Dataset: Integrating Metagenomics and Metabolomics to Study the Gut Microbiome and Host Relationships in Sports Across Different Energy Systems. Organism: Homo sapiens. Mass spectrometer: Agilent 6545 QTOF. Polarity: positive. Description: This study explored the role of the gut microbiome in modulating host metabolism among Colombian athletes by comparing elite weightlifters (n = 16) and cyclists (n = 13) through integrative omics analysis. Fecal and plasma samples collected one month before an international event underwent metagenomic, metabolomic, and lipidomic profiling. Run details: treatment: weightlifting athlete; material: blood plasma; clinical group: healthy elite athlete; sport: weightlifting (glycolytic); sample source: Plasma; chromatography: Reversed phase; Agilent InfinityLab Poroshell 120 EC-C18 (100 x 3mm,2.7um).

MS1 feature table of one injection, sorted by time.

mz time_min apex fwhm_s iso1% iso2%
271.319 13.73 1.5e3 42 - -
376.320 13.75 6.6e3 6 32 -
325.180 13.75 6.4e3 5 - -
424.364 13.75 5.5e3 5 - -
407.337 13.75 5.3e3 7 - -
163.076 13.75 2.8e3 7 - -
339.272 13.75 2.6e3 19 - -
425.367 13.75 2.5e3 6 - -
797.589 13.75 2.2e3 42 - -
98.972 13.75 1.5e3 33 - -
769.555 13.75 1.4e3 8 - -
99.968 13.75 1.2e3 12 - -
479.371 13.76 6.4e3 4 29 -
536.390 13.76 4.0e3 6 60 -
799.545 13.76 1.3e3 26 - -
101.060 13.76 1.3e3 12 - -
416.366 13.76 1.2e3 10 - -
812.554 13.76 1.2e3 6 - -
363.311 13.78 6.7e3 6 - -
538.388 13.78 6.0e3 8 33 -
319.286 13.78 4.8e3 5 - -
568.458 13.78 3.0e3 5 - -
297.241 13.78 2.6e3 5 - -
205.123 13.78 2.3e3 4 - -
707.542 13.78 1.2e3 68 - -
817.642 13.78 1.2e3 6 - -
386.233 13.79 5.5e3 4 - -
445.331 13.79 2.6e3 5 - -
391.189 13.79 2.2e3 6 - -
489.355 13.79 2.1e3 26 - -
118.967 13.79 2.0e3 37 - -
431.392 13.79 1.5e3 34 - -
628.465 13.79 1.4e3 8 - -
114.091 13.79 1.3e3 20 - -
431.353 13.79 1.3e3 40 - -
514.378 13.81 3.8e3 6 46 -
406.331 13.81 2.3e3 37 - -
577.409 13.81 1.7e3 8 - -
149.059 13.81 1.5e3 45 - -
854.701 13.81 1.4e3 28 - -
812.725 13.81 1.3e3 20 - -
177.128 13.81 1.3e3 8 - -
816.636 13.83 1.6e3 38 - -
568.478 13.83 1.4e3 14 - -
75.954 13.83 1.2e3 22 - -
794.526 13.84 2.4e3 12 - -
492.364 13.84 2.3e3 7 - -
860.493 13.84 2.1e3 13 - -
604.442 13.84 2.1e3 10 - -
858.496 13.84 1.6e3 27 - -
920.454 13.86 2.2e3 45 69 -
907.494 13.86 1.9e3 41 - -
734.603 13.86 1.6e3 9 - -
825.557 13.86 1.6e3 11 - -
437.347 13.86 1.3e3 8 - -
946.471 13.86 1.2e3 26 - -
507.272 13.88 5.5e3 5 38 -
465.358 13.88 5.5e3 10 - -
133.101 13.88 4.6e3 7 - -
505.350 13.88 3.7e3 11 - -
502.318 13.88 3.2e3 4 - -
171.102 13.88 1.9e3 7 - -
475.341 13.88 1.4e3 9 - -
277.217 13.88 1.4e3 21 - -
459.307 13.88 1.3e3 13 - -
456.405 13.89 9.0e3 5 - -
300.290 13.89 7.5e3 4 - -
507.366 13.89 6.8e3 10 - -
523.245 13.89 5.6e3 4 - -
620.495 13.89 3.4e3 17 - -
479.334 13.89 2.3e3 55 - -
467.372 13.89 1.8e3 8 - -
658.510 13.89 1.2e3 21 - -
750.500 13.91 2.6e3 7 - -
485.381 13.91 2.0e3 6 - -
121.072 13.91 1.6e3 24 - -
888.522 13.91 1.6e3 45 - -
773.616 13.91 1.3e3 8 - -
798.541 13.93 2.4e3 44 - -
531.365 13.93 2.2e3 14 - -
754.572 13.93 2.1e3 23 - -
931.497 13.93 1.6e3 38 - -
485.349 13.93 1.6e3 7 - -
461.324 13.93 1.5e3 13 - -
775.568 13.93 1.5e3 24 - -
798.566 13.93 1.5e3 10 - -
823.542 13.93 1.4e3 28 - -
878.469 13.93 1.4e3 13 - -
477.355 13.93 1.3e3 6 - -
732.607 13.94 4.4e3 11 - -
821.531 13.94 2.5e3 38 - -
409.332 13.94 2.5e3 4 - -
449.325 13.94 2.1e3 8 - -
886.505 13.94 1.9e3 41 60 -
678.505 13.94 1.8e3 19 - -
896.453 13.94 1.7e3 38 - -
864.489 13.94 1.4e3 13 - -
448.350 13.94 1.4e3 9 - -
799.667 13.94 1.2e3 22 - -
619.492 13.96 6.3e3 19 - -
904.478 13.96 5.7e3 45 68 -
536.407 13.96 5.2e3 5 - -
862.506 13.96 2.0e3 26 59 -
473.362 13.96 1.7e3 17 - -
102.955 13.96 1.7e3 31 - -
924.483 13.96 1.7e3 7 - -
773.653 13.96 1.5e3 37 - -
922.466 13.96 1.5e3 39 - -
716.563 13.96 1.5e3 10 - -
720.590 13.96 1.4e3 17 - -
828.553 13.96 1.4e3 48 - -
62.929 13.96 1.2e3 16 - -
479.372 13.98 5.0e3 5 48 -
706.475 13.98 2.5e3 6 - -
717.555 13.98 2.1e3 28 - -
889.528 13.98 2.1e3 27 87 -
750.539 13.98 1.8e3 13 - -
817.592 13.98 1.7e3 25 - -
230.248 13.98 1.7e3 41 - -
177.113 13.98 1.6e3 19 - -
419.316 13.98 1.6e3 35 - -
377.341 13.98 1.5e3 11 - -
392.314 13.98 1.5e3 15 - -
854.464 13.98 1.3e3 15 - -
881.484 13.99 3.0e3 44 - -
930.494 13.99 2.2e3 44 - -
883.497 13.99 2.1e3 44 - -
93.956 13.99 1.9e3 42 - -
812.548 13.99 1.6e3 11 - -
932.504 13.99 1.6e3 30 - -
819.608 13.99 1.5e3 60 - -
338.376 13.99 1.5e3 45 - -
865.527 13.99 1.4e3 6 - -
163.076 13.99 1.4e3 8 - -
857.586 13.99 1.2e3 10 - -
450.320 14.01 5.3e3 4 - -
428.339 14.01 3.7e3 6 - -
429.338 14.03 2.4e3 19 - -
501.395 14.03 1.6e3 4 - -
222.113 14.03 1.3e3 22 - -
662.448 14.04 2.8e3 9 - -
150.112 14.04 2.4e3 7 - -
129.091 14.06 8.7e3 4 - -
109.065 14.06 7.8e3 4 - -
107.086 14.06 6.9e3 5 - -
169.086 14.06 6.0e3 4 - -
81.070 14.06 5.9e3 4 - -
587.215 14.06 5.8e3 4 - -
333.170 14.06 5.5e3 4 - -
77.039 14.06 5.1e3 6 - -
85.029 14.06 5.0e3 4 - -
187.096 14.06 4.9e3 4 - -
123.081 14.06 4.9e3 5 - -
57.070 14.06 4.8e3 4 - -
87.080 14.06 4.8e3 5 - -
135.081 14.06 4.3e3 5 - -
117.070 14.06 4.2e3 4 - -
247.133 14.06 4.0e3 4 - -
99.081 14.06 4.0e3 4 - -
57.034 14.06 4.0e3 4 - -
251.129 14.06 3.9e3 4 - -
117.055 14.06 3.9e3 4 - -
93.070 14.06 3.9e3 9 - -
103.039 14.06 3.8e3 4 - -
120.057 14.06 3.8e3 4 - -
335.186 14.06 3.7e3 4 - -
544.363 14.06 3.6e3 5 - -
134.116 14.06 3.4e3 4 - -
83.086 14.06 3.3e3 8 - -
141.091 14.06 3.2e3 5 - -
187.112 14.06 3.1e3 5 - -
102.091 14.06 3.1e3 5 - -
134.127 14.06 3.1e3 4 - -
69.034 14.06 3.1e3 6 - -
255.175 14.06 2.9e3 4 - -
103.075 14.06 2.5e3 6 - -
115.076 14.06 2.5e3 6 - -
543.344 14.06 2.4e3 5 - -
91.054 14.06 2.4e3 6 - -
97.028 14.06 2.1e3 4 - -
95.049 14.06 2.0e3 5 - -
117.091 14.06 2.0e3 5 - -
212.238 14.06 1.3e3 9 - -
746.567 14.08 5.4e3 24 52 -
99.044 14.08 3.5e3 4 - -
55.054 14.08 2.4e3 9 - -
283.264 14.08 1.8e3 30 - -
587.456 14.08 1.4e3 10 - -
764.519 14.08 1.4e3 10 - -
584.487 14.09 1.5e3 7 - -
281.051 14.11 8.3e3 4 - -
297.083 14.11 7.1e3 4 - -
225.043 14.11 6.7e3 4 - -
371.102 14.11 5.8e3 4 - -
355.070 14.11 3.6e3 10 - -
224.065 14.11 3.5e3 8 - -
618.421 14.11 2.5e3 9 - -
429.089 14.11 2.1e3 7 - -
207.175 14.11 1.6e3 11 - -
459.307 14.11 1.2e3 12 - -
449.363 14.12 5.2e3 6 - -
733.610 14.12 2.7e3 8 - -
885.501 14.12 2.0e3 76 - -
415.321 14.12 1.9e3 9 - -
505.349 14.12 1.7e3 23 - -
720.584 14.12 1.6e3 11 - -
769.640 14.12 1.5e3 16 - -
386.400 14.12 1.3e3 7 - -
702.538 14.14 4.7e3 9 46 -
57.935 14.14 3.2e3 123 - -
299.259 14.14 3.1e3 5 - -
889.528 14.14 2.2e3 57 - -
194.118 14.16 4.5e3 92 - -
344.262 14.16 4.0e3 6 - -
774.564 14.16 2.6e3 45 - -
383.205 14.17 2.2e3 23 - -
441.299 14.17 1.6e3 6 - -
93.956 14.17 1.5e3 9 - -
800.544 14.17 1.3e3 9 - -
934.518 14.17 1.2e3 4 - -
465.356 14.19 7.2e3 5 33 -
658.511 14.19 6.0e3 8 35 -
121.065 14.19 5.7e3 14 - -
251.047 14.19 4.3e3 4 - -
425.364 14.19 4.1e3 5 - -
574.396 14.19 2.2e3 8 - -
886.509 14.19 1.8e3 13 61 -
115.964 14.19 1.7e3 9 - -
536.403 14.19 1.6e3 7 - -
281.051 14.21 8.4e3 5 - -
297.083 14.21 7.0e3 4 - -
371.102 14.21 5.1e3 5 - -
445.120 14.21 3.6e3 6 - -
107.049 14.21 3.6e3 20 - -
575.394 14.21 2.3e3 7 - -
468.389 14.21 1.7e3 16 - -
433.331 14.21 1.6e3 6 - -
743.613 14.21 1.4e3 9 - -
751.548 14.21 1.2e3 9 - -
501.394 14.22 8.6e3 4 - -
335.295 14.22 8.1e3 7 - -
279.232 14.22 7.4e3 5 - -
614.484 14.22 6.3e3 9 39 -
541.388 14.22 3.5e3 4 - -
352.339 14.22 2.9e3 23 - -
788.556 14.22 2.3e3 18 - -
277.217 14.22 2.1e3 49 - -
352.358 14.22 1.9e3 17 - -
771.574 14.22 1.6e3 7 - -
435.348 14.22 1.5e3 4 - -
400.249 14.26 5.0e3 5 - -
531.367 14.26 3.2e3 9 - -
557.382 14.26 2.5e3 17 - -
129.018 14.26 2.0e3 50 - -
177.128 14.26 1.7e3 11 - -
725.528 14.26 1.5e3 19 - -
509.278 14.26 1.5e3 5 - -
891.520 14.26 1.4e3 9 - -
570.458 14.27 6.7e3 10 42 -
263.238 14.27 3.7e3 5 - -
314.271 14.27 3.1e3 5 - -
473.325 14.27 2.6e3 9 - -
530.368 14.27 2.5e3 7 - -
132.102 14.27 2.4e3 6 - -
123.117 14.27 1.7e3 71 - -
431.392 14.27 1.5e3 16 - -
848.595 14.29 2.1e3 13 - -
309.204 14.29 1.7e3 24 - -
823.638 14.29 1.4e3 13 - -
59.931 14.29 1.4e3 15 - -
387.312 14.31 5.8e3 4 - -
326.306 14.31 5.4e3 4 - -
77.941 14.31 5.0e3 42 - -
403.358 14.31 4.6e3 7 - -
479.372 14.31 4.0e3 8 - -
509.381 14.31 3.8e3 7 47 -
313.274 14.31 2.4e3 5 - -
96.938 14.31 1.5e3 22 - -
778.575 14.31 1.4e3 11 - -
898.462 14.31 1.2e3 5 - -
912.524 14.32 1.7e3 8 - -
118.967 14.32 1.5e3 12 - -
407.335 14.32 1.5e3 13 - -
858.497 14.32 1.2e3 12 - -
75.946 14.34 9.4e3 63 - -
526.432 14.34 5.8e3 10 42 -
568.428 14.34 2.5e3 22 - -
338.377 14.34 1.7e3 19 - -
717.588 14.34 1.7e3 44 - -
854.461 14.34 1.6e3 22 - -
569.433 14.34 1.5e3 16 - -
924.489 14.34 1.4e3 27 - -
594.486 14.34 1.3e3 22 - -
158.154 14.34 1.3e3 7 - -
423.347 14.34 1.2e3 6 - -
450.320 14.36 3.8e3 6 - -
428.338 14.36 3.1e3 4 - -
435.347 14.36 2.9e3 7 - -
548.524 14.36 2.3e3 21 - -
353.324 14.36 2.0e3 5 - -
562.423 14.36 1.7e3 6 - -
579.498 14.36 1.7e3 7 - -
776.562 14.36 1.5e3 13 - -
678.508 14.36 1.4e3 19 - -
589.443 14.36 1.3e3 16 - -
503.333 14.36 1.3e3 7 - -
482.406 14.37 4.9e3 9 39 -
475.339 14.37 4.2e3 7 - -
555.365 14.37 2.4e3 4 - -
726.552 14.37 1.7e3 23 - -
864.488 14.37 1.6e3 27 - -
453.357 14.37 1.4e3 8 - -
748.611 14.37 1.4e3 6 - -
461.324 14.39 3.6e3 5 - -
239.149 14.39 2.1e3 7 - -
515.371 14.39 2.1e3 18 - -
800.539 14.39 1.7e3 8 - -
520.339 14.39 1.5e3 50 - -
878.480 14.39 1.3e3 8 - -
559.470 14.39 1.2e3 8 - -
326.162 14.41 5.7e3 5 - -
337.201 14.41 4.8e3 4 - -
285.136 14.41 4.7e3 5 - -
733.610 14.41 3.6e3 22 - -
438.380 14.41 3.3e3 9 - -
798.628 14.41 3.1e3 30 - -
195.123 14.41 2.9e3 16 - -
807.630 14.41 2.7e3 24 - -
728.586 14.41 2.4e3 29 - -
826.557 14.41 2.1e3 47 - -
163.075 14.41 2.1e3 29 - -
98.972 14.41 1.7e3 16 - -
853.553 14.41 1.4e3 8 - -
824.641 14.41 1.3e3 7 - -
547.521 14.42 5.2e3 19 - -
85.942 14.42 3.5e3 79 - -
587.513 14.42 2.7e3 15 55 -
921.456 14.42 1.7e3 24 - -
115.964 14.42 1.6e3 11 - -
948.469 14.42 1.4e3 9 - -
489.356 14.44 9.2e3 6 33 -
467.374 14.44 7.5e3 6 32 -
420.215 14.44 6.4e3 5 31 -
449.363 14.44 5.1e3 6 34 -
116.972 14.44 3.6e3 115 - -
431.353 14.44 3.6e3 5 - -
799.590 14.44 1.2e3 9 - -
916.516 14.44 1.2e3 17 - -
121.029 14.45 4.0e3 7 - -
296.129 14.45 3.3e3 4 - -
513.354 14.45 2.7e3 9 - -
473.363 14.45 2.5e3 9 - -
745.557 14.45 2.4e3 25 - -
437.194 14.45 1.7e3 16 - -
631.482 14.45 1.3e3 6 - -
355.071 14.47 3.4e3 4 - -
813.041 14.47 1.3e3 7 94 -
716.518 14.49 6.1e3 6 49 -
716.560 14.49 1.9e3 25 - -
72.937 14.49 1.2e3 9 - -
339.271 14.49 1.2e3 19 - -
772.615 14.50 4.7e3 43 - -
263.237 14.50 2.2e3 13 - -
114.092 14.50 2.0e3 15 - -
764.520 14.50 1.8e3 10 - -
890.521 14.50 1.6e3 38 - -
479.333 14.50 1.6e3 17 - -
863.507 14.50 1.6e3 16 - -
561.413 14.50 1.5e3 14 - -
281.248 14.52 5.3e3 7 - -
413.304 14.52 2.7e3 4 - -
135.117 14.52 2.5e3 75 - -
423.348 14.52 2.1e3 4 - -
525.376 14.52 2.0e3 14 - -
441.358 14.52 1.6e3 5 - -
789.666 14.52 1.4e3 9 - -
861.502 14.52 1.3e3 27 - -
829.685 14.52 1.2e3 13 - -
775.571 14.52 1.1e3 8 - -
533.382 14.54 5.5e3 6 - -
447.347 14.54 4.0e3 23 - -
279.093 14.54 2.3e3 94 - -
912.524 14.54 1.4e3 20 - -
921.463 14.54 1.3e3 13 - -
866.533 14.54 1.1e3 10 - -
100.957 14.55 6.1e3 114 - -
493.350 14.55 5.4e3 4 - -
453.358 14.55 3.6e3 8 - -
471.369 14.55 3.0e3 3 - -
84.946 14.55 2.1e3 29 - -
565.412 14.55 2.0e3 10 - -
628.375 14.55 2.0e3 58 - -
751.551 14.55 1.6e3 25 - -
720.556 14.55 1.4e3 8 - -
672.491 14.57 7.9e3 5 35 -
552.404 14.57 4.9e3 6 34 -
543.398 14.57 2.5e3 15 - -
57.070 14.57 1.7e3 15 - -
864.502 14.57 1.5e3 12 - -
121.040 14.57 1.5e3 23 - -
